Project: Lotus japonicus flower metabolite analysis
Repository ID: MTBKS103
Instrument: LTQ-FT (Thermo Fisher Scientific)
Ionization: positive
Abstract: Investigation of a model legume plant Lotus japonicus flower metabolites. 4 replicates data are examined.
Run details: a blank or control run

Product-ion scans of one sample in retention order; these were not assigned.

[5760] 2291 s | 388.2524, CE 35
371.1822 = 100, 372.2586 = 13

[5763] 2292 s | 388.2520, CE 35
371.1294 = 100, 372.1578 = 16

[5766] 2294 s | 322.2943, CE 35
124.9885 = 10, 156.1109 = 16, 191.0430 = 27, 208.8021 = 14, 223.2230 = 11, 248.9688 = 12, 268.2377 = 100, 272.2919 = 14, 275.0401 = 37, 275.9714 = 35, 276.9811 = 60, 280.0370 = 58, 280.9275 = 58, 282.1962 = 56, 285.2679 = 34, 287.3007 = 44, 301.7090 = 16, 303.1580 = 60, 304.1462 = 36, 305.0520 = 70, 306.1198 = 29, 307.8194 = 13

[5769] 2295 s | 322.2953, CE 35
149.0710 = 21, 191.0359 = 12, 193.2054 = 17, 208.8354 = 14, 249.0994 = 36, 258.1806 = 25, 266.2073 = 13, 268.2015 = 52, 275.0757 = 76, 275.9248 = 32, 277.2188 = 71, 278.1048 = 19, 279.0300 = 21, 279.9584 = 40, 281.0435 = 71, 282.0527 = 53, 287.2238 = 41, 294.7054 = 19, 300.1011 = 19, 303.0533 = 100, 304.2357 = 32, 305.0736 = 45

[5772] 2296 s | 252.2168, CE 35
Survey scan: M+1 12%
207.0719 = 100, 208.0708 = 9

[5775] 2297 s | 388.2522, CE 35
371.1848 = 100, 372.2702 = 14

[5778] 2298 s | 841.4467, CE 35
569.1395 = 20, 592.6620 = 16, 600.4811 = 15, 625.6562 = 36, 638.8473 = 47, 670.6069 = 30, 683.3381 = 42, 704.8693 = 17, 705.6693 = 21, 706.6566 = 31, 709.7531 = 68, 725.4586 = 42, 727.7581 = 14, 739.7758 = 56, 777.5477 = 87, 781.1273 = 42, 785.6736 = 19, 786.5798 = 96, 787.4807 = 100, 793.9209 = 42, 795.0382 = 56, 828.4055 = 98

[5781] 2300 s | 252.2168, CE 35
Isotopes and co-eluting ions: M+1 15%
207.1206 = 100, 208.1045 = 10

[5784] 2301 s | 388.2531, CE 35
371.2091 = 100, 372.1531 = 13

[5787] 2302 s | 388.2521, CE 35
371.1558 = 100, 372.2978 = 14

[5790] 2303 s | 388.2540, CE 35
371.1591 = 100, 372.2091 = 13

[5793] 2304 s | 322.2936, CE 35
135.0295 = 14, 190.9627 = 13, 193.0850 = 13, 207.1545 = 13, 209.0697 = 23, 228.9022 = 14, 263.2419 = 24, 268.1584 = 71, 275.0379 = 67, 276.9551 = 100, 277.7338 = 13, 279.2667 = 31, 279.9788 = 61, 280.9706 = 57, 281.9520 = 20, 285.0699 = 28, 285.9090 = 21, 287.1917 = 36, 291.7874 = 30, 303.0870 = 83, 304.1922 = 40, 305.1596 = 61
